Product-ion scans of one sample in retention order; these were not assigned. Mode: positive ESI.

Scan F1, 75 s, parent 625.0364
622.0291 999
623.0319 180
540.0063 120
558.0179 44
477.9882 44

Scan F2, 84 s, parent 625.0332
622.0287 999
623.0308 175
540.0056 110
477.9892 42
558.0164 40

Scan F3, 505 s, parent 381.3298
381.3301 999
129.0480 319
145.0415 192
363.3188 137
111.0359 128
365.3005 123
113.0177 98
127.0336 70
146.0444 54

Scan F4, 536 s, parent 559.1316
559.1320 999
225.0481 34
357.0668 28
299.0620 27
300.0617 27

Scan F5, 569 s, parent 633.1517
633.1505 999
357.0693 39
299.0623 33

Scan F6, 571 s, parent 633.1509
633.1490 999
357.0708 66
355.0785 36
286.0133 32
361.0293 29
285.0095 28
356.0766 27

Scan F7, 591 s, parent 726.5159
599.5046 999
600.5063 342
337.2744 285
597.4842 208
148.9975 184
263.2361 168
601.5123 140
724.4975 129
183.0383 118
723.4913 106
598.4883 98
245.2274 87
575.4888 59
123.1141 58
107.0857 51
95.0862 46
576.5000 45

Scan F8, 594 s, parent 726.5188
599.5039 999
600.5057 474
148.9978 241
723.4809 198
575.4963 190
337.2739 165
597.4875 143
601.5138 132
263.2416 114
133.0996 91
724.5162 77
604.5418 71
603.5356 62
245.2200 61
598.4832 61
95.0855 53
109.0992 52
338.2771 50
576.5084 50

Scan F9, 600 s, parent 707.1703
707.1699 999

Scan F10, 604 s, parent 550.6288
550.6299 999
282.2810 135
299.3122 60

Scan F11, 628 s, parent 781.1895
781.1898 999
597.4875 114
146.9820 85
721.4838 59
598.4888 41
575.5003 35
184.0740 33
218.9196 29
722.4852 24
216.9221 23
355.0699 22
779.5555 20
226.9554 19

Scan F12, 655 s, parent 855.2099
855.2083 999
216.9220 51
226.9507 37
356.0677 34
218.9195 32

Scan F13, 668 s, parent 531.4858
531.4855 999
90.9769 87
158.9650 47
195.9678 47

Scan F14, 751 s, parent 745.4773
745.4766 999
489.2356 109
743.4545 99
467.2462 75
325.2093 74
621.4919 69
728.8291 69
468.2554 65
443.2516 52
200.9614 43

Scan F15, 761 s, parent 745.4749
745.4743 999
489.2352 120
467.2554 107
301.2126 94
325.2112 75
743.4484 58
465.2378 55
200.9532 46
443.2513 41
468.2572 32

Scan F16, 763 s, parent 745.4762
745.4752 999
467.2555 77
301.2118 67
489.2401 64
743.4636 64
465.2351 57
325.2073 45
226.9538 41
443.2621 41
170.9774 34
368.9584 33
468.2566 33
148.9995 28
317.8740 26

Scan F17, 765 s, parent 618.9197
540.0054 999
477.9873 449
615.5745 358
455.9866 319
616.5823 267
475.9882 254
226.9498 244
558.0226 235
415.9745 233
368.9507 226
413.9845 170
331.9575 163
289.9438 159
158.9622 140
216.9216 140

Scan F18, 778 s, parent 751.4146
709.3807 999
711.3770 482
710.3807 316
712.3848 188
748.4803 78
436.9400 60
149.0011 59
713.3874 48
295.8962 47
226.9554 46
179.9252 44

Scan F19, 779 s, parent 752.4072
709.3818 999
711.3806 417
710.3824 412
712.3865 220
693.3411 42
148.9967 41

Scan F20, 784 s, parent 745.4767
745.4765 999
467.2538 86
489.2372 84
301.2109 83
325.2126 63
170.9789 60
465.2422 53
709.3856 48
443.2477 42
468.2535 31
226.9488 24
490.2290 23
148.9990 22
743.4537 20
326.2133 20
200.9526 19
621.4841 17
302.2180 17
216.9213 15
124.9365 14
743.3860 14

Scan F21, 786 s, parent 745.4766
745.4766 999
467.2552 88
489.2378 76
301.2142 67
325.2115 54
465.2430 36
170.9797 36
200.9518 29
468.2604 25
443.2631 24
621.4855 24
743.4633 23
490.2374 21
466.2337 20
709.3865 20
599.5059 18
226.9512 17
742.4471 16
623.5046 13
461.2065 12

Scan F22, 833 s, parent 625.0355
622.0288 999
623.0314 182
540.0064 119
477.9878 43

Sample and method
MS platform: maXis
Study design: Tomato samples from different sources (grocery store, farmer's market, home garden), product types (fresh, canned, sundried) and ripening days were profiled by untargeted LC-MS/MS for a food metabolomics class. The design allows comparison of storage time and product type.
Run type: blank
Method: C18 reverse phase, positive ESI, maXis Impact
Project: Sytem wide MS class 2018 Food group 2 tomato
